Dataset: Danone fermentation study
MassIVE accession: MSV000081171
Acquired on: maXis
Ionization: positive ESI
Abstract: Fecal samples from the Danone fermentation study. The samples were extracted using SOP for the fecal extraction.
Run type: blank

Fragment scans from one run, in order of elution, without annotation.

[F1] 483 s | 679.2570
(365.136,100)
(337.104,49)
(366.136,25)
(338.107,18)
(117.091,12)
(175.131,12)
(367.150,4)
(677.419,4)
(233.171,3)
(465.361,2)
(195.148,2)
(99.082,2)
(147.120,2)
(159.143,2)

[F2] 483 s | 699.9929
(699.983,100)
(698.473,17)
(697.507,16)
(697.001,16)
(688.984,10)
(117.092,10)
(337.115,10)
(697.999,9)
(309.277,7)
(175.138,7)
(344.352,6)
(428.345,6)
(698.047,6)
(695.807,6)
(367.805,5)
(403.096,5)
(641.649,5)
(697.066,5)
(291.729,5)
(105.034,5)
(244.165,5)
(274.196,5)
(317.049,5)
(418.261,5)
(578.346,5)
(639.540,5)
(682.969,5)
(389.770,5)
(681.481,5)

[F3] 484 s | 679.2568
(365.137,100)
(337.105,44)
(366.140,18)
(175.134,11)
(338.107,9)
(367.141,6)
(677.413,5)
(117.093,4)
(137.108,4)
(131.035,3)
(87.044,3)
(204.153,3)
(349.261,2)
(196.048,2)
(407.305,2)
(233.172,2)
(379.995,2)

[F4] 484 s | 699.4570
(697.501,100)
(697.015,92)
(447.289,78)
(233.174,75)
(696.372,55)
(546.394,49)
(135.109,45)
(79.065,40)
(117.090,40)
(186.086,40)
(338.114,40)
(611.395,40)
(87.049,39)
(690.677,36)
(419.298,35)
(578.741,34)
(635.629,33)
(658.160,32)
(602.887,31)
(640.552,31)
(667.942,31)
(697.581,31)
(115.051,28)
(133.978,28)
(184.070,28)
(186.114,27)
(448.710,27)
(695.201,27)
(279.234,26)
(435.931,26)
(529.537,26)
(629.473,26)
(697.378,26)
(145.125,25)
(360.254,25)

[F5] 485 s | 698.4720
(698.475,100)
(117.091,47)
(337.105,45)
(215.147,25)
(505.349,22)
(233.175,21)
(175.134,21)
(302.215,21)
(416.306,20)
(401.135,19)
(285.159,18)
(402.877,18)
(480.889,18)
(503.321,18)
(696.472,18)
(681.716,18)
(447.286,16)
(532.999,16)
(88.049,16)
(386.818,16)
(255.048,15)
(614.473,15)
(655.014,15)
(184.884,15)
(274.211,14)
(365.148,14)
(695.966,14)
(164.936,13)
(380.328,13)
(636.968,13)
(87.047,13)
(297.261,13)
(540.532,12)
(558.656,12)
(602.033,12)

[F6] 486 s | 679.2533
(365.136,100)
(337.104,54)
(366.139,17)
(367.141,7)
(338.110,7)
(677.412,5)
(339.114,2)
(283.270,2)
(291.217,2)

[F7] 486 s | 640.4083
(640.413,100)
(637.932,15)
(87.044,15)
(229.143,15)
(338.116,13)
(312.299,9)
(200.126,9)
(317.207,7)
(638.414,7)
(99.080,7)
(588.887,6)
(616.673,6)
(617.393,6)
(145.088,6)
(618.915,5)
(186.126,5)
(309.302,5)
(638.602,5)
(317.049,5)
(591.368,5)
(175.124,5)
(417.239,5)
(117.092,4)
(164.925,4)
(253.071,4)
(443.201,4)
(259.071,4)
(287.691,4)
(631.398,4)
(169.086,4)
(283.255,4)
(358.181,4)
(637.384,4)

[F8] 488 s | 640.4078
(640.411,100)
(637.935,21)
(87.044,16)
(203.130,7)
(617.408,5)
(200.120,5)
(638.440,5)
(229.142,5)
(637.574,4)
(337.098,4)
(345.741,4)
(335.343,4)
(287.181,4)
(129.873,3)
(637.493,3)
(637.542,3)
(309.257,3)
(300.284,3)
(617.898,3)
(638.584,3)
(311.289,3)
(308.297,2)
(581.587,2)
(358.212,2)
(173.152,2)

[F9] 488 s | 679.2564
(365.136,100)
(337.103,52)
(366.138,17)
(338.105,7)
(677.413,6)
(366.106,4)

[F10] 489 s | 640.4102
(640.410,100)
(87.043,27)
(637.933,22)
(638.434,13)
(200.123,10)
(287.183,5)
(335.347,5)
(617.404,5)
(203.128,4)
(316.208,4)
(261.168,4)
(81.032,4)
(229.144,4)
(618.403,3)
(337.105,3)
(265.187,3)
(308.293,3)
(619.974,3)
(258.155,3)
(325.196,3)
(117.095,2)
(286.837,2)
(399.236,2)
(575.664,2)
(216.001,2)
(617.905,2)
(319.186,2)
(341.186,2)
(397.402,2)
(476.286,2)
(638.544,2)
(638.890,2)
(88.045,2)

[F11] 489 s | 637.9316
(637.933,100)
(87.044,99)
(200.120,44)
(635.462,19)
(322.746,15)
(287.188,13)
(634.374,13)
(335.354,11)
(203.133,11)
(365.132,11)
(617.408,10)
(417.253,9)
(635.371,9)
(635.930,9)
(81.032,9)
(241.101,8)
(617.370,8)
(258.169,8)
(498.981,8)
(229.137,8)
(592.354,8)
(145.084,7)
(621.409,7)
(228.008,7)
(337.100,7)
(521.005,7)
(329.172,7)

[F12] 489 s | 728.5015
(728.497,100)
(726.522,26)
(117.090,21)
(726.023,14)
(186.126,13)
(233.173,11)
(725.515,9)
(724.601,8)
(99.079,8)
(175.132,8)
(337.113,8)
(725.601,8)
(273.190,7)
(215.147,6)
(429.291,6)
(718.030,5)
(726.174,5)
(375.946,5)
(119.008,4)
(331.212,4)
(262.707,4)
(291.214,4)
(365.063,4)
(361.239,4)
(725.423,4)
(157.114,4)
(488.314,3)
(588.876,3)
(582.415,3)
(679.453,3)
(717.527,3)

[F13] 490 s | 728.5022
(728.499,100)
(726.017,15)
(117.090,10)
(726.518,9)
(175.131,7)
(186.127,6)
(337.104,5)
(389.257,5)
(233.172,4)
(291.215,4)
(724.620,4)
(718.525,4)
(99.080,4)
(717.506,3)
(81.032,3)
(166.126,3)
(717.566,3)
(255.164,3)
(264.184,3)
(505.352,2)
(331.227,2)
(725.624,2)
(244.165,2)
(725.211,2)
(87.043,2)
(157.127,2)
(302.206,2)
(447.289,2)
(726.157,2)
(215.062,2)
(365.143,2)
(725.535,2)
(564.397,2)
(279.202,2)
(273.184,2)

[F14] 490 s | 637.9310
(87.045,100)
(637.931,62)
(258.169,18)
(335.349,17)
(117.088,17)
(617.903,15)
(203.125,14)
(283.264,13)
(635.456,12)
(635.339,10)
(101.098,10)
(568.382,10)
(603.398,10)
(175.128,9)
(170.094,8)
(287.696,8)
(316.708,8)
(618.313,8)
(108.085,8)
(158.124,8)
(227.125,8)
(244.170,8)
(345.696,8)
(200.121,8)
(226.161,8)
(342.758,7)
(633.606,7)

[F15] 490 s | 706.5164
(365.136,100)
(175.133,20)
(233.176,18)
(117.092,16)
(366.141,15)
(184.072,12)
(367.267,6)
(235.187,5)
(99.080,5)
(118.095,5)
(703.621,5)
(262.191,5)
(666.404,5)
(405.278,4)
(367.149,4)
(309.229,4)
(349.263,4)
(137.087,4)
(204.159,4)
(703.523,4)
(396.098,3)
(133.084,3)
(167.143,3)
(483.355,3)
(209.051,3)
(87.044,3)
(298.238,3)
(649.705,3)
(217.192,3)
(464.300,3)
(704.101,3)
(465.342,3)
(674.701,3)
(704.430,3)
(285.171,3)
(310.228,3)

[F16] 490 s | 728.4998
(728.500,100)
(726.022,22)
(726.520,19)
(175.135,13)
(117.089,11)
(215.149,8)
(233.176,5)
(186.126,5)
(505.351,4)
(273.191,4)
(291.225,3)
(718.006,3)
(302.209,3)
(726.174,2)
(563.374,2)
(331.199,2)
(302.708,2)
(244.167,2)
(534.883,2)
(337.104,2)
(677.451,2)
(255.861,2)
(389.246,2)
(99.082,2)
(234.180,2)
(622.432,2)
(718.521,2)
(81.030,2)
(157.127,2)
(166.127,2)
(725.610,2)
(206.135,2)
(311.224,2)
(337.291,2)
(688.985,2)
(365.143,2)

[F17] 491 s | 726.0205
(726.021,100)
(117.092,75)
(175.132,57)
(723.609,36)
(176.137,33)
(233.176,32)
(81.031,27)
(545.363,24)
(157.124,24)
(215.145,24)
(717.507,24)
(505.343,23)
(255.159,21)
(291.216,20)
(718.513,20)
(257.166,19)
(724.493,19)
(398.252,18)
(563.386,18)
(349.261,18)
(337.112,17)
(700.437,17)
(204.088,16)
(447.298,16)
(495.322,15)

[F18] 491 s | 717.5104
(117.091,100)
(175.129,40)
(233.173,34)
(186.123,21)
(215.144,20)
(273.186,19)
(81.030,17)
(563.370,11)
(101.095,11)
(429.273,10)
(193.199,8)
(244.088,8)
(331.228,8)
(390.265,8)
(87.043,8)
(717.515,8)
(447.333,7)
(456.822,7)
(99.080,6)
(233.079,6)
(447.305,6)
(473.415,6)
(157.120,6)
(216.145,6)
(360.243,6)
(544.499,6)
(611.409,6)
(467.262,6)

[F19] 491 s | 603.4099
(603.407,100)
(337.099,10)
(601.435,10)
(203.135,9)
(164.932,8)
(215.172,8)
(559.543,7)
(115.073,7)
(385.254,6)
(262.124,6)
(568.973,5)
(469.333,5)
(186.085,5)
(184.886,5)
(124.937,5)
(415.884,5)
(157.120,4)
(194.053,4)
(289.143,4)
(291.198,4)
(601.406,4)
(124.007,4)
(293.154,4)
(345.768,4)
(346.983,4)
(231.064,4)
(286.835,4)
(519.713,4)
(583.080,4)

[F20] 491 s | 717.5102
(117.091,100)
(175.132,49)
(291.214,41)
(233.181,35)
(215.143,28)
(99.079,24)
(273.187,23)
(389.267,20)
(390.259,19)
(337.108,19)
(209.268,16)
(233.155,13)
(81.032,13)
(322.747,12)
(186.124,12)
(558.067,12)
(371.241,11)
(204.157,11)
(561.297,10)
(102.099,10)
(244.160,10)
(267.183,10)
(360.255,10)
(632.263,10)
(320.227,10)
(714.523,10)
(380.749,9)
(563.378,9)
(109.973,9)
(197.111,9)
(385.003,9)
(118.096,8)
(503.341,8)
(661.439,8)

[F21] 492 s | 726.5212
(175.134,100)
(726.519,77)
(273.187,46)
(108.086,40)
(244.167,39)
(291.215,38)
(337.103,37)
(117.090,36)
(81.031,33)
(166.126,26)
(724.820,23)
(233.173,22)
(157.120,21)
(717.510,21)
(716.045,19)
(724.546,18)
(603.407,16)
(365.137,15)
(717.998,15)
(480.314,14)
(338.104,14)
(99.082,13)
(137.106,13)
(186.124,13)
(215.145,13)
(424.839,13)
(429.286,13)
(427.300,12)
(723.587,12)

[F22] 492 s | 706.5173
(365.136,100)
(175.134,77)
(117.092,73)
(233.174,33)
(366.139,32)
(704.639,23)
(115.079,19)
(101.096,16)
(703.638,16)
(184.077,13)
(704.588,12)
(395.069,12)
(81.032,10)
(166.132,9)
(539.025,9)
(157.125,8)
(262.205,8)
(534.516,8)
(147.080,8)
(337.110,8)
(451.774,8)
(108.085,8)
(99.078,7)
(136.065,7)
(309.274,7)
(357.767,7)
(135.103,7)
(219.205,7)
(234.183,7)
(483.360,7)
(255.209,6)
(582.425,6)
(620.398,6)
(662.433,6)
(204.146,6)
(349.261,6)

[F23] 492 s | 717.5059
(117.091,100)
(186.124,75)
(175.134,71)
(215.147,43)
(244.165,35)
(81.031,35)
(101.096,26)
(273.191,22)
(233.174,20)
(679.450,18)
(115.078,17)
(242.190,16)
(159.143,15)
(233.151,14)
(118.093,13)
(291.216,12)
(337.104,12)
(447.298,12)
(349.262,12)
(178.925,11)
(661.452,11)
(389.257,10)
(176.133,10)
(131.032,10)
(184.060,9)
(206.142,9)
(619.395,9)
(331.232,8)
(185.120,8)
(299.737,8)
(351.250,7)
(429.275,7)
(510.406,7)
(715.556,7)

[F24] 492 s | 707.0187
(365.137,100)
(117.090,44)
(366.135,40)
(233.172,26)
(175.133,18)
(337.110,16)
(704.492,12)
(704.636,10)
(115.075,9)
(234.179,8)
(204.155,7)
(176.142,7)
(137.105,7)
(176.124,7)
(222.118,7)
(349.284,6)
(135.102,6)
(425.320,6)
(268.281,6)
(703.641,6)
(137.136,5)
(291.721,5)
(641.913,5)
(145.105,5)
(184.077,5)
(534.590,5)
(364.688,5)
(667.828,5)
(151.079,5)
(166.126,5)
(399.407,5)
(704.790,5)
(97.066,5)
(367.143,5)
(321.257,4)
(99.081,4)

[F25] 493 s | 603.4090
(603.409,100)
(105.038,13)
(481.243,12)
(337.084,9)
(286.834,9)
(118.095,9)
(142.955,9)
(206.141,9)
(342.746,9)
(242.283,8)
(531.671,8)
(601.473,8)
(313.197,7)
(291.162,7)
(600.950,7)
(157.117,7)
(549.352,7)
(120.967,7)
(77.061,6)
(340.811,6)
(450.193,6)
(601.408,6)
(146.091,5)
(462.984,5)
(115.963,5)
(505.144,5)
(509.668,5)
(506.157,5)
(513.702,5)
(559.366,5)
(283.258,5)
(601.199,5)

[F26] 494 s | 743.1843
(186.122,100)
(157.127,88)
(737.516,85)
(157.109,81)
(117.094,79)
(408.248,79)
(311.671,72)
(525.345,72)
(526.312,67)
(737.862,62)
(253.853,56)
(380.245,56)
(267.178,53)
(619.415,53)
(739.493,51)
(620.412,49)
(433.237,47)
(682.474,47)
(197.116,46)
(403.237,46)
(466.802,46)
(468.814,46)
(437.794,44)
(447.297,43)
(635.125,43)
(215.122,42)
(388.756,42)
(661.467,42)

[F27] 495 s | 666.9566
(87.045,100)
(666.954,60)
(229.137,19)
(663.550,16)
(664.468,16)
(337.102,14)
(366.152,11)
(233.085,11)
(365.122,11)
(265.864,10)
(264.244,10)
(116.080,10)
(265.273,10)
(258.155,9)
(309.290,9)
(548.948,9)
(203.122,9)
(284.822,9)
(458.800,9)
(517.505,9)
(352.974,9)
(459.320,9)
(588.385,8)
(590.364,8)
(611.624,8)
(646.414,8)
(81.031,8)
(99.083,8)
(203.024,8)
(287.191,8)
(233.168,8)
(313.354,8)
(646.927,8)
(133.099,7)

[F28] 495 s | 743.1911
(184.073,100)
(99.079,89)
(117.090,87)
(337.097,75)
(680.476,74)
(737.496,71)
(175.130,65)
(157.124,64)
(313.169,61)
(233.182,60)
(409.273,60)
(255.157,55)
(743.189,55)
(369.932,52)
(365.131,51)
(447.302,50)
(80.948,49)
(441.970,48)
(467.314,48)
(505.329,48)
(702.489,46)
(325.887,45)
(400.781,43)
(539.360,43)
(427.286,42)
(621.411,40)
(740.449,40)
(741.605,40)
(474.439,39)
(707.757,39)
(311.210,38)
(740.622,38)
(670.928,37)

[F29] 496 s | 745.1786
(745.178,100)
(743.525,20)
(738.505,13)
(244.158,11)
(467.313,10)
(175.127,10)
(737.525,10)
(117.089,10)
(505.338,10)
(438.285,10)
(99.082,9)
(337.119,9)
(742.573,9)
(467.806,9)
(311.230,9)
(742.534,8)
(317.896,8)
(612.423,8)
(634.385,8)
(255.152,7)
(476.838,7)
(583.901,7)
(564.384,7)
(670.958,7)
(583.421,7)
(679.445,7)
(421.966,7)
(101.098,6)
(108.085,6)
(387.945,6)
(554.362,6)

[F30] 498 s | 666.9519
(87.044,100)
(666.956,46)
(664.475,24)
(203.123,20)
(229.142,19)
(145.086,18)
(258.160,14)
(664.525,12)
(81.032,11)
(664.936,10)
(664.977,10)
(261.168,9)
(591.370,9)
(108.084,9)
(646.417,9)
(322.216,8)
(301.158,8)
(287.185,8)
(135.079,7)
(417.253,7)
(365.131,7)
(200.120,7)
(440.204,7)

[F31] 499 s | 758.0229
(758.025,100)
(365.136,63)
(117.089,22)
(755.542,18)
(755.039,16)
(756.042,16)
(366.138,11)
(184.076,10)
(244.168,9)
(756.499,9)
(175.130,9)
(176.147,7)
(704.833,6)
(131.170,6)
(755.683,6)
(389.262,5)
(390.247,5)
(423.389,5)
(217.179,5)
(365.984,5)
(755.494,5)
(756.252,5)
(755.630,4)
(289.037,4)
(340.746,4)
(366.796,4)
(481.284,4)
(495.318,4)
(273.197,4)
(754.643,4)
(445.234,4)
(76.077,4)
(443.335,4)
(632.425,4)
(680.429,4)
(725.833,4)

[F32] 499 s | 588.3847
(588.385,100)
(99.079,19)
(585.921,16)
(164.933,14)
(566.378,13)
(81.031,9)
(206.140,9)
(417.225,8)
(115.075,7)
(565.907,7)
(264.179,7)
(338.104,7)
(565.351,7)
(586.414,7)
(466.744,6)
(231.218,6)
(189.117,6)
(313.189,6)
(532.310,6)
(215.165,5)
(447.313,5)
(334.710,5)
(386.763,5)
(508.024,5)
(515.367,5)
(521.473,5)
(196.089,5)
(374.275,5)
(521.380,5)
(234.022,5)
(585.521,5)
(258.194,4)

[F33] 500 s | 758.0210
(758.021,100)
(365.137,31)
(755.551,18)
(117.092,15)
(755.053,11)
(756.052,8)
(215.144,6)
(366.142,5)
(244.163,5)
(184.072,5)
(737.492,4)
(743.189,4)
(81.031,4)
(710.350,4)
(447.286,4)
(631.477,4)
(366.766,3)
(505.339,3)
(265.264,3)
(186.129,3)
(175.134,3)
(262.239,3)
(282.196,3)
(754.960,3)
(286.839,3)
(337.050,3)
(487.322,3)
(746.508,3)
(255.155,3)
(273.700,3)
(371.234,3)
(545.361,3)
(108.085,2)
(398.257,2)

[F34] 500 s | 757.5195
(757.518,100)
(365.138,14)
(755.042,11)
(755.542,10)
(117.089,5)
(244.161,4)
(215.147,4)
(366.137,3)
(746.510,3)
(302.221,3)
(213.110,3)
(337.106,2)
(563.385,2)
(338.112,2)
(175.136,2)
(360.237,2)
(407.303,2)
(99.081,2)
(493.313,2)
(142.949,2)
(632.618,2)
(614.540,2)
(738.507,2)
(164.921,2)
(186.070,2)
(186.127,2)
(290.215,2)
(189.052,2)
(209.990,2)
(81.030,2)
(253.138,2)
(273.165,2)
(737.502,1)

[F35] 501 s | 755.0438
(755.039,100)
(365.139,61)
(117.092,46)
(233.173,32)
(175.133,28)
(184.073,27)
(291.218,27)
(337.104,24)
(273.178,23)
(752.576,23)
(505.344,21)
(746.543,18)
(215.142,17)
(244.164,15)
(340.751,13)
(177.167,12)
(364.912,12)
(751.490,12)
(273.153,11)
(569.942,11)
(669.455,11)
(747.023,11)
(649.415,10)
(131.031,10)
(389.271,10)
(725.841,10)
(313.274,10)
(389.240,10)

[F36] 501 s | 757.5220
(757.521,100)
(755.041,21)
(755.545,11)
(117.090,7)
(233.177,7)
(175.133,6)
(186.126,5)
(365.141,5)
(184.073,3)
(337.103,3)
(244.170,3)
(99.082,3)
(747.038,2)
(746.525,2)
(747.525,2)
(302.214,2)
(445.228,2)
(754.531,2)
(215.149,1)
(101.095,1)
(118.094,1)
(440.125,1)
(191.978,1)
(257.797,1)
(285.207,1)
(603.409,1)
(681.007,1)
(429.278,1)
(293.198,1)

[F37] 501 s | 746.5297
(744.849,100)
(117.091,49)
(186.125,40)
(233.174,28)
(175.133,23)
(244.166,20)
(337.110,17)
(447.290,15)
(305.872,14)
(371.240,13)
(184.072,13)
(743.873,13)
(99.078,12)
(744.144,12)
(215.146,11)
(325.218,11)
(744.190,11)
(506.331,11)
(679.456,11)
(87.043,10)
(344.898,9)
(622.430,9)
(438.276,9)
(273.185,9)
(389.248,9)
(744.550,9)
(584.385,8)
(255.160,8)
(302.711,8)
(342.214,8)
(407.297,8)
(612.910,8)
(641.437,8)
(176.131,7)
(583.715,7)
(744.499,7)

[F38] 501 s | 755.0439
(755.042,100)
(365.136,62)
(273.185,45)
(233.176,44)
(175.132,27)
(371.239,26)
(99.081,24)
(302.205,20)
(117.097,19)
(244.164,18)
(563.369,18)
(215.151,17)
(81.032,16)
(752.557,14)
(746.539,14)
(271.220,13)
(545.363,13)
(742.410,13)
(186.126,13)
(546.380,13)
(340.736,12)
(751.532,12)
(392.910,11)
(661.376,11)
(203.842,11)

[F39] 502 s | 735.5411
(117.090,100)
(233.174,63)
(175.131,58)
(247.832,33)
(99.081,31)
(186.121,26)
(115.074,24)
(204.156,22)
(389.253,21)
(87.043,21)
(496.341,20)
(733.492,19)
(273.191,19)
(337.101,18)
(255.159,18)
(157.104,17)
(409.270,16)
(305.878,16)
(81.031,15)
(467.312,15)
(291.222,15)
(380.251,15)
(344.905,14)
(302.202,14)
(505.334,13)
(176.139,12)
(496.833,12)
(234.833,12)
(679.445,11)
(612.920,11)
(228.811,11)
(244.172,11)
(439.291,11)
(465.278,10)
(349.254,10)
(234.175,10)

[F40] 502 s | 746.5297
(744.842,100)
(117.092,62)
(215.146,42)
(175.132,36)
(233.174,24)
(244.167,23)
(743.863,23)
(744.192,20)
(186.125,19)
(743.186,15)
(273.188,15)
(184.073,14)
(743.533,12)
(380.249,10)
(248.166,10)
(87.043,9)
(389.261,9)
(99.080,9)
(115.077,8)
(247.828,8)
(305.871,8)
(505.336,8)
(738.507,8)
(447.292,8)
(363.917,7)
(621.422,7)
(176.138,7)
(564.377,7)
(302.209,7)
